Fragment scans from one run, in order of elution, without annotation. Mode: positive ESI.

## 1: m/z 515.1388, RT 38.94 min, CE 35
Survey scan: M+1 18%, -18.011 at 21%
[173.1606, 10], [288.2297, 6], [324.4008, 8], [334.8100, 10], [341.1483, 8], [351.8680, 8], [369.2334, 6], [383.1704, 6], [394.2062, 8], [428.3659, 9], [445.8161, 7], [451.2014, 6], [452.3367, 6], [453.4215, 6], [468.4246, 9], [471.3910, 24], [475.0132, 6], [479.2865, 20], [482.3552, 17], [496.4401, 11], [497.2798, 100], [498.6073, 8]

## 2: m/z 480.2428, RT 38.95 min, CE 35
[193.0712, 16], [204.9318, 7], [235.1857, 7], [282.2507, 9], [300.0453, 19], [311.0818, 9], [323.2642, 13], [329.0789, 8], [341.1114, 52], [351.2767, 12], [359.1450, 96], [405.2986, 5], [407.1593, 6], [416.1685, 6], [418.3303, 14], [434.3181, 8], [435.8222, 11], [436.5046, 69], [444.3037, 6], [462.3419, 100], [463.2180, 7], [471.6757, 6]

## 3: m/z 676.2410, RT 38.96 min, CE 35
[234.0694, 38], [303.1478, 17], [333.2207, 27], [388.4802, 18], [442.6918, 30], [485.0735, 15], [507.2957, 44], [507.9107, 16], [522.8625, 20], [548.0052, 18], [552.4048, 24], [554.7406, 16], [555.4134, 15], [585.8582, 20], [614.4641, 29], [623.5719, 25], [640.4551, 19], [646.0599, 24], [648.4095, 24], [653.8442, 18], [658.0305, 100], [658.7958, 24]

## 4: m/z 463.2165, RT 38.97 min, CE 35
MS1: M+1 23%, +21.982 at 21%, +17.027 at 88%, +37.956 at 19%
[151.1155, 9], [168.9706, 24], [279.1933, 9], [282.9123, 19], [300.2522, 22], [301.1235, 100], [303.2254, 69], [330.6828, 26], [331.2847, 20], [377.3412, 49], [389.3908, 23], [396.3586, 8], [398.6722, 8], [401.2951, 10], [417.2663, 23], [419.2365, 14], [426.4094, 10], [427.3622, 34], [432.8246, 15], [441.3645, 9], [445.2633, 97], [449.3510, 11]

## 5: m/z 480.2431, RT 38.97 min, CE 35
[161.0402, 7], [163.0820, 5], [175.0866, 5], [193.0813, 19], [205.0553, 7], [235.2315, 8], [281.2681, 8], [282.1532, 5], [300.1171, 14], [311.3748, 5], [317.1823, 8], [323.1322, 13], [327.1397, 4], [341.1198, 41], [351.3368, 8], [359.2161, 100], [434.3835, 12], [436.3129, 61], [444.2569, 7], [461.3504, 4], [462.3234, 86], [463.4352, 6]

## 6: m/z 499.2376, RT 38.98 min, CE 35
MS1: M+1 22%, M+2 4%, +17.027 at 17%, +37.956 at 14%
[160.8145, 5], [319.0876, 11], [321.3483, 2], [323.1914, 3], [333.2758, 13], [335.1722, 38], [337.2156, 10], [338.7606, 4], [367.4243, 2], [412.4199, 6], [413.2187, 2], [433.0189, 2], [434.2291, 3], [445.2816, 11], [453.3567, 3], [455.2433, 5], [463.2835, 20], [480.2332, 15], [481.2378, 100], [481.9357, 2], [490.1182, 5]

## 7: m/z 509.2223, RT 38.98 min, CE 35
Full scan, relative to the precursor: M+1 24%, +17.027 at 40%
[185.1647, 5], [244.2969, 7], [257.2982, 5], [316.3233, 6], [319.1927, 4], [321.3001, 5], [333.2294, 22], [347.2519, 8], [349.2974, 4], [355.3758, 6], [371.3165, 7], [411.2870, 8], [419.0584, 5], [427.3510, 6], [435.9719, 8], [444.9139, 7], [469.6882, 7], [471.2812, 5], [471.9295, 5], [491.2562, 100], [500.1067, 9], [500.7559, 7]

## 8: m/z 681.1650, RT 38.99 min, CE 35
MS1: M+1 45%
[249.0903, 8], [271.1931, 19], [355.2990, 4], [433.1912, 18], [439.2074, 2], [457.1862, 45], [501.3203, 2], [519.1462, 9], [543.1342, 5], [551.4685, 3], [552.9225, 2], [561.2714, 19], [567.1214, 2], [585.2932, 8], [597.3072, 11], [601.4409, 3], [609.1736, 10], [615.2562, 17], [627.2080, 12], [637.5051, 3], [645.2624, 30], [663.1151, 100]

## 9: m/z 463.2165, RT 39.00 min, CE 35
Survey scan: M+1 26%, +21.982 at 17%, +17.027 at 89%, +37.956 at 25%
[186.9529, 7], [211.8784, 11], [231.1359, 11], [232.2377, 7], [234.1470, 13], [250.2341, 8], [283.1997, 8], [294.8513, 7], [301.1262, 55], [303.2987, 51], [331.0977, 27], [334.0936, 8], [375.7032, 8], [377.2299, 29], [389.4558, 9], [409.0566, 7], [417.1019, 6], [419.1971, 9], [444.1764, 20], [445.2693, 100], [446.2776, 8], [453.7780, 24]

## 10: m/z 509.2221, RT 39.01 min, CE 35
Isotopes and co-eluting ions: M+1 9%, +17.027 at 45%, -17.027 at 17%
[151.1186, 6], [185.1445, 15], [283.9867, 5], [295.1821, 11], [329.1971, 6], [330.1329, 7], [333.3891, 20], [347.1577, 37], [373.1265, 4], [377.2766, 5], [427.3033, 7], [428.0446, 8], [436.3987, 12], [443.0518, 11], [449.5402, 10], [463.5120, 6], [465.4186, 16], [473.2020, 7], [491.2208, 100], [492.2420, 4], [499.9616, 27], [500.8773, 10]

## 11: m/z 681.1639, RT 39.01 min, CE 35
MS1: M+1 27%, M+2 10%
[249.2063, 4], [271.1340, 20], [421.2104, 3], [433.2155, 26], [457.2858, 47], [475.2281, 5], [501.4371, 4], [518.4765, 6], [519.2689, 5], [543.2694, 4], [561.2809, 31], [585.2999, 6], [591.2037, 4], [595.2340, 4], [597.1833, 12], [609.3521, 6], [615.1902, 19], [627.0914, 14], [636.3477, 3], [645.2257, 34], [662.6534, 19], [663.2553, 100]

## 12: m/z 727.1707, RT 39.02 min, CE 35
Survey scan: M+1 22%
[270.9301, 27], [317.1841, 82], [409.2350, 25], [433.3276, 50], [473.0765, 31], [479.3107, 82], [491.8864, 25], [564.2946, 25], [565.0857, 88], [577.4657, 27], [595.2169, 100], [596.4902, 35], [607.4291, 54], [629.5803, 49], [631.4390, 26], [665.3860, 38], [674.8616, 39], [682.3793, 29], [690.6336, 40], [708.3906, 52], [709.3459, 65], [713.3044, 40]

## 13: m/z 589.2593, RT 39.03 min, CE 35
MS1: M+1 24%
[249.1081, 100], [250.1806, 25], [296.3391, 7], [319.3939, 3], [363.1011, 24], [364.2484, 12], [376.3696, 5], [380.9030, 71], [382.0865, 32], [425.3876, 3], [427.2114, 4], [443.4601, 5], [457.4131, 5], [458.4545, 7], [461.3209, 3], [515.4797, 3], [516.2466, 3], [543.1527, 63], [544.1976, 33], [558.3770, 5], [571.3930, 10], [572.4720, 6]

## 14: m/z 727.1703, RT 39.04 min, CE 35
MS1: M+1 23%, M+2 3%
[284.8795, 19], [317.2366, 100], [415.4481, 16], [424.4849, 17], [433.0193, 16], [457.2972, 17], [465.9474, 14], [521.4720, 24], [547.5580, 15], [551.4424, 37], [564.1407, 38], [565.3040, 99], [595.2641, 49], [596.5933, 14], [613.4964, 21], [661.4388, 24], [683.3370, 28], [691.2779, 17], [698.5536, 29], [704.4048, 19], [708.5219, 88], [709.2506, 16]

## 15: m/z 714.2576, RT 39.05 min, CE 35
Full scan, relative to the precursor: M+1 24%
[340.3668, 8], [447.3510, 7], [508.0878, 6], [524.4763, 8], [526.2148, 7], [538.3463, 8], [552.4914, 29], [557.2465, 5], [582.5987, 6], [599.2701, 7], [601.4050, 9], [602.7641, 5], [610.5500, 5], [612.1832, 5], [651.9671, 6], [670.8277, 10], [677.6711, 6], [679.1287, 67], [686.0812, 7], [695.2056, 16], [696.4311, 100], [703.0803, 31]

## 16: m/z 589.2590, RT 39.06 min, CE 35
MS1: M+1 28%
[249.1298, 100], [250.2492, 26], [363.0883, 17], [364.0378, 10], [376.3374, 6], [380.8749, 72], [381.9653, 10], [413.7589, 3], [428.3350, 3], [443.4288, 2], [457.4559, 5], [458.4449, 8], [461.2876, 3], [518.5923, 3], [543.1120, 78], [544.1938, 36], [558.3414, 6], [559.5648, 3], [571.4349, 10], [572.3303, 12]

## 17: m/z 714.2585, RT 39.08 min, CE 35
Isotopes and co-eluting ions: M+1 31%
[247.1469, 6], [259.3066, 3], [311.2182, 23], [466.4966, 4], [503.2874, 5], [537.4206, 6], [547.1651, 3], [557.5507, 3], [563.9517, 7], [584.3849, 4], [626.1464, 4], [630.5767, 5], [632.9625, 3], [640.7822, 3], [660.3117, 13], [669.3815, 7], [678.2961, 33], [679.0808, 100], [680.6484, 7], [695.2715, 7], [696.4915, 20], [702.1312, 15]

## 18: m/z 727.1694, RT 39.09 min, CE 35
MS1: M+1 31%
[301.1204, 11], [317.1375, 84], [341.1963, 19], [359.2105, 21], [433.0844, 62], [464.3723, 16], [479.1653, 21], [525.5652, 11], [546.5955, 17], [549.5010, 18], [554.4448, 10], [565.1945, 96], [566.1560, 43], [584.5826, 11], [596.5781, 21], [601.8832, 22], [664.3605, 10], [674.5729, 12], [692.3384, 11], [692.9485, 16], [709.3751, 100], [710.4999, 54]

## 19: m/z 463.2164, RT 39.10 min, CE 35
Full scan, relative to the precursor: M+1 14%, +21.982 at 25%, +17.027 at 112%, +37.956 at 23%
[153.0615, 8], [221.2088, 4], [267.2533, 5], [285.1396, 5], [288.0027, 5], [294.8706, 5], [303.1991, 7], [304.0345, 6], [333.1710, 4], [336.2245, 4], [342.1684, 5], [376.4660, 10], [390.3045, 5], [399.2174, 5], [419.2986, 3], [421.3174, 4], [429.3279, 10], [442.0826, 4], [443.3835, 8], [447.2426, 100], [453.1786, 8], [455.9082, 14]

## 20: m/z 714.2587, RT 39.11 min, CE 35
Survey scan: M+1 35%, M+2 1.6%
[279.2863, 13], [311.2141, 66], [323.3264, 37], [331.0868, 9], [341.1544, 18], [507.2723, 11], [543.6084, 17], [583.5526, 43], [585.2663, 11], [591.3394, 16], [592.5737, 10], [608.4584, 20], [624.9499, 30], [633.6043, 18], [657.5338, 13], [672.0592, 14], [678.8923, 100], [679.7499, 79], [680.3711, 74], [694.3970, 14], [696.4926, 52], [697.5779, 24]

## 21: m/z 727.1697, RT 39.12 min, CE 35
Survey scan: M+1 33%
[271.2469, 50], [314.3659, 21], [317.0692, 46], [409.2763, 24], [427.4545, 18], [433.2706, 76], [438.4240, 17], [565.5445, 75], [566.3442, 42], [581.0774, 31], [595.1566, 49], [598.1601, 24], [599.0601, 33], [651.1014, 30], [661.6537, 45], [664.7192, 20], [673.4269, 17], [683.7057, 20], [700.7245, 30], [703.8561, 20], [709.3099, 100], [710.5797, 21]

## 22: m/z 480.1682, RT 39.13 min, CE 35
[137.0292, 6], [161.0550, 7], [175.1275, 6], [193.0789, 15], [205.0987, 8], [235.0872, 5], [281.9734, 4], [291.0785, 6], [300.1613, 12], [311.2116, 9], [323.1748, 14], [327.2050, 7], [328.9659, 8], [341.1527, 32], [351.2245, 5], [359.0637, 100], [434.4240, 4], [436.3730, 8], [444.3957, 11], [461.6640, 7], [462.3587, 62], [470.5762, 4]

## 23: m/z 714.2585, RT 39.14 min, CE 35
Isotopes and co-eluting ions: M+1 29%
[279.1754, 4], [311.1761, 27], [312.1935, 15], [323.4005, 9], [324.3417, 5], [341.1785, 19], [511.9053, 5], [534.4070, 5], [540.6421, 5], [549.0717, 6], [553.6824, 5], [568.3672, 5], [601.4055, 4], [668.2072, 3], [671.0794, 3], [678.9736, 100], [680.0994, 36], [684.0150, 4], [685.6306, 5], [686.4239, 2], [696.3727, 12], [697.4464, 21]

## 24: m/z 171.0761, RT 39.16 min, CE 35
[71.9779, 5], [89.0347, 42], [109.0263, 7], [111.0290, 3], [112.8988, 2], [125.0202, 4], [125.9422, 7], [128.9779, 7], [129.9370, 100], [134.9522, 9], [142.9404, 12], [152.9880, 30], [154.0498, 7]

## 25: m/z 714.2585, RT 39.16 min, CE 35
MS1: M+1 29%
[251.8537, 9], [311.3567, 5], [341.9926, 16], [429.3419, 10], [520.1103, 5], [525.3698, 4], [533.3322, 9], [539.4849, 18], [543.6566, 6], [554.4436, 13], [569.3481, 5], [586.9993, 4], [627.5050, 5], [634.6970, 19], [641.7706, 15], [651.1674, 8], [668.2651, 16], [679.8614, 100], [680.7256, 16], [681.3463, 6], [697.3702, 29], [698.5524, 29]

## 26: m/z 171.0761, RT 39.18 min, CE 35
[71.9464, 3], [88.9570, 43], [109.0675, 3], [110.9681, 5], [112.0984, 2], [112.9624, 4], [124.9950, 8], [126.0195, 10], [130.0275, 100], [135.0518, 7], [143.0135, 15], [152.9973, 35], [154.0272, 5], [155.9574, 2]

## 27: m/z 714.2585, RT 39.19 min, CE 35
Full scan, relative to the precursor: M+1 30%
[248.0929, 8], [291.2413, 7], [311.0385, 10], [323.2343, 9], [324.3683, 7], [341.1506, 6], [341.9506, 16], [455.1337, 4], [540.0836, 8], [547.0698, 6], [554.4855, 8], [574.6082, 6], [614.4065, 8], [639.6968, 8], [650.1088, 10], [672.3945, 6], [679.9317, 100], [680.9111, 39], [681.6774, 6], [697.4701, 27], [698.3450, 13], [707.6725, 9]

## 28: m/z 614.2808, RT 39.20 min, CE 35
[230.8887, 10], [353.1295, 7], [382.9664, 7], [410.2242, 11], [426.3356, 8], [431.3609, 9], [466.8071, 8], [481.0901, 10], [484.9661, 21], [491.1880, 7], [525.0878, 11], [527.9016, 9], [539.5311, 11], [564.2045, 14], [568.5319, 19], [569.3869, 15], [578.2064, 23], [583.9518, 17], [595.6092, 53], [596.4763, 100], [604.4713, 10], [605.5314, 8]

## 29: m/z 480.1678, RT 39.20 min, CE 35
[136.9766, 7], [161.0461, 7], [175.1236, 5], [192.9977, 11], [295.0228, 5], [300.0083, 14], [301.0209, 4], [311.0804, 6], [313.8942, 5], [318.0990, 5], [323.2426, 8], [341.1325, 50], [351.0450, 10], [359.0407, 100], [415.4344, 7], [418.4135, 4], [434.4037, 14], [435.4646, 4], [444.4829, 5], [461.5038, 11], [462.4563, 87], [463.7408, 5]

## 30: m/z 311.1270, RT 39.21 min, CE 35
[136.9681, 5], [161.1224, 3], [187.0476, 13], [219.1675, 2], [247.0897, 5], [251.1568, 13], [279.1367, 100], [280.1627, 2], [281.1758, 4], [283.1306, 4], [293.2117, 3], [296.1302, 14]

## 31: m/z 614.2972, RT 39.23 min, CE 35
[265.2524, 12], [353.1663, 13], [421.1423, 17], [427.4545, 26], [443.2452, 36], [444.2373, 13], [449.2333, 23], [451.4288, 19], [467.2906, 17], [470.4313, 21], [498.1117, 15], [520.3384, 14], [526.8541, 21], [533.0981, 30], [539.2927, 17], [552.3030, 16], [553.7029, 15], [569.5424, 50], [577.2945, 12], [578.2368, 33], [595.2603, 35], [596.2729, 100]

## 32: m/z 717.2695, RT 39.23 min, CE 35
[324.3409, 34], [325.2054, 21], [359.3615, 34], [456.9402, 23], [539.3414, 22], [552.4915, 46], [585.6005, 36], [587.9470, 22], [588.5521, 21], [606.9467, 18], [628.5539, 20], [631.1314, 38], [644.4372, 31], [655.5524, 24], [680.8992, 100], [681.5988, 86], [698.3954, 22], [699.3488, 87], [702.6394, 25], [703.4870, 66], [707.7010, 100], [708.6734, 27]

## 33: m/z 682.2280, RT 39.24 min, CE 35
[226.1564, 25], [314.1014, 24], [323.3762, 35], [324.0771, 42], [325.1909, 17], [401.1088, 19], [422.1427, 17], [472.3536, 17], [474.5360, 43], [511.4370, 31], [525.3112, 28], [534.3790, 32], [543.1454, 19], [544.3882, 26], [552.5519, 33], [562.4487, 20], [598.3630, 34], [601.1724, 15], [646.1197, 66], [663.2681, 30], [664.5181, 100], [665.4484, 28]

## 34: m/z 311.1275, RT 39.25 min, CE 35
[137.0832, 5], [161.0310, 3], [187.0503, 14], [219.0880, 2], [247.1871, 4], [251.1461, 12], [279.1312, 100], [281.1127, 3], [283.2731, 3], [293.1195, 3], [296.2004, 14]

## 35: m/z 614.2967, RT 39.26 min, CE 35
[199.0796, 22], [443.4079, 16], [444.2510, 20], [451.3295, 21], [452.3422, 24], [484.2360, 15], [485.2893, 25], [486.2500, 19], [492.9933, 22], [498.2227, 17], [525.5534, 20], [527.0218, 23], [534.6649, 15], [540.4382, 26], [549.4568, 18], [569.9877, 31], [570.6793, 21], [578.2160, 34], [595.6683, 40], [596.3924, 100], [603.6183, 23], [604.8248, 16]

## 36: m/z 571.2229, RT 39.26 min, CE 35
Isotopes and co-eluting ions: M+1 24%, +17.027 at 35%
[179.0757, 40], [219.1883, 24], [248.3139, 19], [308.1945, 97], [309.2211, 46], [351.1901, 26], [355.0197, 27], [356.0659, 22], [377.2348, 24], [395.1655, 81], [425.0578, 28], [441.2628, 51], [442.4088, 25], [485.1996, 100], [509.0472, 21], [510.2311, 21], [522.3949, 22], [525.9995, 27], [527.2403, 83], [552.3588, 29], [553.2448, 48], [561.9974, 31]

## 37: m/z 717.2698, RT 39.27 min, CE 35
[272.8874, 7], [312.3800, 12], [313.3101, 8], [342.1120, 16], [513.2072, 11], [517.9595, 19], [530.1088, 10], [534.9020, 24], [540.0287, 7], [552.4089, 16], [585.3086, 14], [588.2136, 7], [597.8098, 10], [627.3486, 10], [635.8930, 11], [680.0913, 19], [680.9911, 100], [682.1115, 8], [687.1815, 16], [698.1627, 16], [699.3909, 47], [701.2574, 11]

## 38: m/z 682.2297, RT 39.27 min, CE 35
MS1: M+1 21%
[219.9585, 13], [311.1928, 16], [312.2457, 31], [321.3424, 15], [323.9327, 20], [325.3204, 22], [417.0248, 13], [474.3017, 12], [501.5571, 13], [519.3353, 14], [544.1461, 20], [559.3149, 14], [607.2788, 14], [615.8961, 16], [645.5558, 13], [646.3167, 32], [648.0354, 19], [649.5853, 22], [650.3600, 17], [652.3743, 20], [663.3930, 44], [664.3755, 100]

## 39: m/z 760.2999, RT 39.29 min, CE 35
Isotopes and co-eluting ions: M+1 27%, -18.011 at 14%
[343.1349, 20], [356.2067, 13], [412.3607, 20], [457.7469, 17], [458.9767, 21], [477.3240, 16], [503.1854, 14], [510.2778, 29], [542.0340, 14], [566.2223, 12], [584.3567, 21], [599.4947, 25], [614.1855, 12], [678.9752, 27], [698.6853, 27], [709.1145, 16], [716.5734, 51], [724.2983, 26], [730.4885, 13], [732.8777, 38], [736.5916, 100], [742.8131, 47]

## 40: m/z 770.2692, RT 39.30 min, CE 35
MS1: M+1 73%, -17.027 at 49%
[247.1535, 56], [289.1164, 52], [306.8679, 19], [311.2335, 20], [314.3575, 12], [324.2626, 11], [356.9268, 14], [375.1601, 23], [393.1501, 100], [410.4906, 54], [411.1238, 48], [589.5784, 15], [607.3351, 16], [638.2807, 17], [641.2977, 25], [647.4073, 14], [697.9678, 17], [703.9511, 18], [726.1710, 13], [733.4706, 31], [752.4495, 65], [759.1273, 11]

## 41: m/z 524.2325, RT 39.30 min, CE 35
[151.0013, 42], [243.2481, 8], [324.3071, 19], [338.8721, 8], [344.1917, 14], [346.0982, 8], [352.0775, 9], [362.3167, 42], [370.0486, 75], [385.3595, 11], [395.3219, 12], [399.3250, 8], [417.2789, 13], [422.1442, 19], [437.4604, 13], [459.5401, 10], [462.6837, 11], [463.5089, 15], [506.2067, 100], [507.4152, 11], [512.3771, 19], [515.3558, 52]

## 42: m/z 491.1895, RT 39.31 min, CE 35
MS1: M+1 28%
[163.0680, 43], [198.9258, 10], [283.1376, 12], [292.7664, 12], [306.0209, 16], [311.1620, 24], [320.3374, 9], [323.2964, 35], [324.1886, 34], [329.0905, 100], [330.2744, 18], [341.0605, 23], [359.2127, 15], [361.3937, 15], [362.2224, 10], [379.3885, 18], [395.9015, 13], [455.2617, 23], [459.8900, 8], [472.6778, 36], [473.4151, 71], [481.7632, 9]

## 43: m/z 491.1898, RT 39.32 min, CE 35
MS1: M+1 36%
[161.1110, 23], [163.0593, 40], [186.9948, 15], [217.1734, 12], [242.1275, 12], [276.3043, 12], [311.2949, 19], [323.1959, 40], [324.2949, 61], [325.2706, 13], [327.3970, 10], [329.0533, 96], [330.1953, 11], [341.1499, 30], [369.1103, 8], [445.1444, 13], [455.2391, 42], [456.1456, 9], [460.6945, 9], [472.4682, 22], [473.2859, 100], [482.0583, 9]

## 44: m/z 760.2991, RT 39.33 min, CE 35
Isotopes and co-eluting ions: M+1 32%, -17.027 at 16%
[281.0148, 85], [326.1944, 98], [341.2327, 45], [412.0148, 60], [423.3973, 53], [433.2211, 87], [439.4390, 44], [511.1761, 37], [520.7061, 59], [540.4030, 37], [562.3791, 66], [578.3043, 48], [580.9327, 60], [598.6140, 37], [611.1472, 39], [631.8900, 75], [713.0394, 60], [724.5692, 54], [733.5258, 100], [734.6735, 38], [741.7609, 57], [742.4684, 43]

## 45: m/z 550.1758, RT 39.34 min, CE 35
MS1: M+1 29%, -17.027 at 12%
[216.9194, 8], [231.1235, 51], [249.0080, 29], [273.0586, 16], [285.1439, 8], [302.9459, 30], [321.0281, 22], [338.9777, 65], [371.0200, 17], [374.2046, 23], [388.1347, 10], [389.1539, 100], [406.4675, 19], [407.1072, 72], [424.3488, 7], [424.9800, 63], [479.2343, 8], [490.0034, 8], [497.1849, 26], [514.4553, 9], [531.3957, 17], [532.3587, 27]

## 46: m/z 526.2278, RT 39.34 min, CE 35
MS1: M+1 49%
[161.1261, 5], [169.1190, 12], [187.0650, 22], [200.9070, 6], [303.0625, 10], [311.2601, 6], [341.1138, 27], [351.7154, 4], [358.8417, 12], [364.2770, 30], [370.2331, 5], [379.3995, 4], [381.9184, 4], [424.1316, 5], [443.1279, 4], [482.2778, 6], [490.3923, 30], [491.1675, 100], [503.3372, 4], [508.1870, 39], [509.1255, 8], [517.1567, 10]

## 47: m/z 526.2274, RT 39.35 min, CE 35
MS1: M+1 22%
[168.9992, 11], [186.9297, 12], [303.2266, 4], [311.1592, 9], [323.2563, 13], [328.2024, 4], [340.9281, 33], [364.1658, 17], [405.2313, 5], [414.7656, 5], [423.9305, 8], [436.1509, 5], [473.2993, 5], [475.7347, 6], [477.3162, 4], [491.2619, 100], [496.4830, 5], [507.2454, 9], [508.3273, 28], [509.3403, 4], [517.2297, 24], [517.9716, 5]

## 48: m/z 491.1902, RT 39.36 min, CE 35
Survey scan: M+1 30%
[160.9824, 5], [163.0557, 4], [163.9823, 2], [209.1454, 3], [217.1100, 2], [241.1346, 9], [243.0316, 8], [311.1802, 5], [312.3365, 4], [323.2881, 5], [324.2461, 5], [330.0814, 100], [341.1447, 4], [342.1600, 3], [363.1680, 2], [455.3403, 3], [456.2288, 4], [473.3136, 5], [474.3636, 9]

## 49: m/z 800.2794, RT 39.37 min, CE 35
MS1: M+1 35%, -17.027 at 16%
[231.1476, 16], [291.0670, 13], [319.1772, 35], [357.1236, 18], [374.7137, 16], [392.7568, 100], [405.2290, 11], [410.9110, 53], [423.3203, 9], [440.9937, 60], [459.0446, 41], [476.2321, 18], [668.7291, 14], [671.0976, 19], [675.4743, 9], [721.5546, 10], [724.2287, 21], [755.4969, 9], [756.6553, 10], [772.7305, 11], [781.4575, 12], [782.5823, 15]

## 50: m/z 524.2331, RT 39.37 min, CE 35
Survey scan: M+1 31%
[151.1892, 67], [317.3857, 17], [339.0146, 20], [342.2784, 25], [344.1183, 69], [345.3405, 19], [362.1897, 33], [370.2576, 41], [403.2650, 26], [408.1222, 35], [450.7169, 25], [459.8084, 33], [461.7226, 27], [462.3609, 17], [470.6559, 26], [477.4717, 17], [495.2490, 15], [502.2612, 21], [506.2589, 100], [507.3220, 29], [509.5884, 20], [515.4667, 31]

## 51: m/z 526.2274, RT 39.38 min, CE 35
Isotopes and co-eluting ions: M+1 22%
[186.9866, 10], [324.2067, 7], [325.0349, 9], [341.2943, 17], [342.1519, 21], [347.3752, 7], [349.2902, 8], [351.2181, 100], [363.4304, 7], [364.3657, 43], [365.1736, 19], [373.4286, 10], [406.3322, 6], [411.1743, 7], [452.2639, 7], [473.1139, 6], [483.5039, 8], [491.9213, 92], [508.3354, 13], [509.3341, 38], [515.5574, 8], [518.1116, 11]

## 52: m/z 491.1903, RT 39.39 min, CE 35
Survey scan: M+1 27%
[160.9969, 11], [161.9082, 3], [163.0603, 21], [163.9892, 4], [187.0931, 3], [217.0456, 3], [241.1669, 12], [243.1595, 5], [301.2617, 3], [311.0205, 9], [312.2031, 4], [323.2199, 10], [324.2169, 8], [329.0339, 4], [330.1642, 100], [341.0640, 11], [342.0802, 6], [363.2843, 5], [455.2517, 6], [456.2911, 5], [473.2403, 8], [474.2229, 8]

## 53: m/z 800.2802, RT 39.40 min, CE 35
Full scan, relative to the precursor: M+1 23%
[231.0034, 10], [249.0837, 11], [273.2443, 10], [286.9630, 8], [301.2513, 11], [319.1432, 43], [339.1342, 8], [375.1572, 26], [392.8952, 100], [405.1887, 10], [410.7902, 44], [422.5145, 8], [441.2124, 34], [458.3796, 24], [459.1183, 18], [461.2876, 12], [519.4454, 7], [552.1542, 9], [610.9433, 7], [622.3580, 11], [770.7911, 7], [781.6835, 14]

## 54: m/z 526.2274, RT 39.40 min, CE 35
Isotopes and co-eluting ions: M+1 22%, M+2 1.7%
[186.8505, 7], [228.1134, 3], [312.3580, 5], [324.2922, 5], [340.9498, 7], [341.9545, 15], [349.2007, 6], [351.1927, 100], [364.3538, 24], [395.3518, 5], [404.2145, 3], [406.2850, 8], [452.4363, 5], [460.5200, 5], [465.8344, 5], [473.3228, 5], [474.2009, 3], [491.5738, 26], [492.1796, 41], [497.1882, 7], [508.6964, 10], [509.3491, 26]

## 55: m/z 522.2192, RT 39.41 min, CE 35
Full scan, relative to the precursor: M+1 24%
[163.0782, 40], [231.1400, 8], [295.0760, 9], [324.7587, 21], [342.9284, 34], [345.8732, 34], [360.1276, 33], [378.0057, 12], [384.1434, 8], [390.1754, 9], [393.1832, 19], [398.2641, 8], [420.0215, 22], [431.9954, 14], [451.4186, 13], [463.5621, 9], [468.1180, 7], [476.1544, 13], [504.1398, 100], [505.2404, 27], [510.0997, 10], [513.2067, 13]

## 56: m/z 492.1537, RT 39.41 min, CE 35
[161.0467, 27], [161.9934, 5], [163.0217, 45], [175.0565, 8], [187.0513, 7], [217.1207, 14], [241.1287, 13], [243.1023, 10], [291.1659, 5], [301.1857, 5], [311.1008, 38], [312.3361, 9], [323.1848, 39], [324.2233, 17], [329.0725, 10], [330.1890, 100], [341.0853, 25], [363.2192, 8], [455.3291, 21], [456.3114, 7], [473.1556, 20], [474.2149, 14]

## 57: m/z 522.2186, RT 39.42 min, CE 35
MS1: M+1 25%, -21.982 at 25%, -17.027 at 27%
[163.0512, 64], [217.0835, 12], [227.1410, 10], [236.1104, 9], [289.2584, 8], [303.3194, 14], [325.0757, 20], [342.7054, 100], [345.2324, 10], [346.1823, 9], [358.9871, 9], [360.2723, 18], [419.8913, 31], [452.3208, 10], [460.2783, 10], [469.0930, 11], [476.3798, 14], [503.3510, 33], [504.2935, 57], [505.0046, 15], [512.7736, 25], [513.9925, 17]

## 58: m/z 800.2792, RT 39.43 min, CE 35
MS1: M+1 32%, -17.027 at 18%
[230.9137, 55], [273.2521, 24], [286.2758, 26], [287.2675, 32], [301.2453, 54], [302.0209, 23], [303.1758, 27], [328.3500, 26], [375.1693, 46], [376.1098, 37], [380.0914, 43], [392.9060, 100], [393.9855, 76], [406.1297, 54], [442.2944, 35], [458.9833, 60], [559.9651, 23], [575.9200, 25], [738.0108, 36], [768.4979, 34], [771.4509, 75], [782.5427, 41]

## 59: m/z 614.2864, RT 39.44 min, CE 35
[287.3041, 21], [327.7224, 18], [422.3002, 22], [424.8231, 26], [427.3496, 17], [444.9648, 16], [500.0869, 15], [512.6168, 21], [525.5787, 13], [526.1996, 13], [534.1343, 27], [539.4687, 13], [550.2589, 15], [560.3887, 18], [569.4416, 50], [577.9672, 23], [578.6055, 34], [582.7513, 25], [592.1929, 17], [595.4000, 91], [596.2676, 100], [605.1450, 13]

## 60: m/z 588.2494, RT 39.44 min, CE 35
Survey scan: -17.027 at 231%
[210.8788, 10], [306.1093, 11], [334.3542, 9], [358.3835, 9], [425.2313, 18], [426.1595, 25], [436.2979, 10], [455.2760, 10], [456.3180, 8], [457.4208, 11], [459.3548, 8], [467.3758, 8], [468.1860, 10], [506.3602, 9], [507.2163, 10], [527.5408, 10], [528.2740, 13], [544.3052, 9], [567.1274, 9], [569.4617, 34], [570.5603, 100], [578.5937, 10]

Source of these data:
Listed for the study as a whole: Petroselinum crispum, blank sample
Mass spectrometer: LTQ-FT (Thermo Fisher Scientific)
Sample: cultivar: Paramount; tissue: root; organism: Petroselinum crispum
Data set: LC-MS analysis of parsley
